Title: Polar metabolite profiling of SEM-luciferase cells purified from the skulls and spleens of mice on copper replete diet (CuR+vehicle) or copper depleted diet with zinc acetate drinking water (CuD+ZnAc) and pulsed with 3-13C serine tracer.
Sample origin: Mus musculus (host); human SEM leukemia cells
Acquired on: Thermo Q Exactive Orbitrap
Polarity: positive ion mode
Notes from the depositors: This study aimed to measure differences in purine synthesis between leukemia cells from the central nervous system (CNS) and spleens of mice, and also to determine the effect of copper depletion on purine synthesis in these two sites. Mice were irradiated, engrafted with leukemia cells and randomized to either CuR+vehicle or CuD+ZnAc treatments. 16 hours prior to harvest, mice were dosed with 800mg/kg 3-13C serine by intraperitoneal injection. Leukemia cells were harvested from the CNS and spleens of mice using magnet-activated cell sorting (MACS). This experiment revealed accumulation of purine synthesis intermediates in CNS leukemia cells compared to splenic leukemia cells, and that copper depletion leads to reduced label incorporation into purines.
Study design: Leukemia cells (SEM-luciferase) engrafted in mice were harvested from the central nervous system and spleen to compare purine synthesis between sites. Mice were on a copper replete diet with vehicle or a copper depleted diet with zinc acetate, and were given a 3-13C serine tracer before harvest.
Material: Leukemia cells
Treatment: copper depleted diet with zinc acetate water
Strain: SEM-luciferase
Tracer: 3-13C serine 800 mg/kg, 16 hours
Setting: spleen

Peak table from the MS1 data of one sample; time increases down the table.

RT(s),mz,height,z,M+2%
521,593.096,1.5e5,-,-
522,529.024,3.7e5,-,-
522,484.073,2.9e5,-,-
522,647.112,2.5e5,-,-
522,167.081,2.2e5,-,-
522,144.157,1.9e5,-,-
522,133.079,1.9e5,-,-
522,614.450,1.8e5,-,-
522,750.375,1.6e5,-,-
523,498.103,5.6e5,-,-
523,478.069,3.6e5,-,-
523,315.091,3.1e5,-,-
523,323.083,2.7e5,-,-
523,132.101,1.8e5,-,-
523,506.224,1.6e5,-,-
524,535.029,5.4e5,-,-
524,315.041,4.2e5,-,-
524,351.135,3.6e5,-,-
524,355.004,2.5e5,-,-
524,87.091,1.4e5,-,-
525,358.081,3.3e5,-,-
525,681.450,2.3e5,-,-
525,396.177,2.3e5,-,-
525,261.061,1.9e5,-,-
525,155.106,1.8e5,-,-
526,368.297,2.4e5,-,-
526,461.332,2.3e5,-,-
526,350.310,2.2e5,-,-
526,358.055,2.2e5,-,-
526,537.007,2.1e5,-,-
526,297.123,2.0e5,-,-
526,280.153,1.8e5,-,-
526,150.112,1.8e5,-,-
526,552.070,1.7e5,-,-
526,222.003,1.6e5,-,-
528,570.424,2.4e5,-,-
528,209.043,2.4e5,-,-
528,343.279,1.6e5,-,-
528,162.112,1.6e5,-,-
528,358.351,1.5e5,-,-
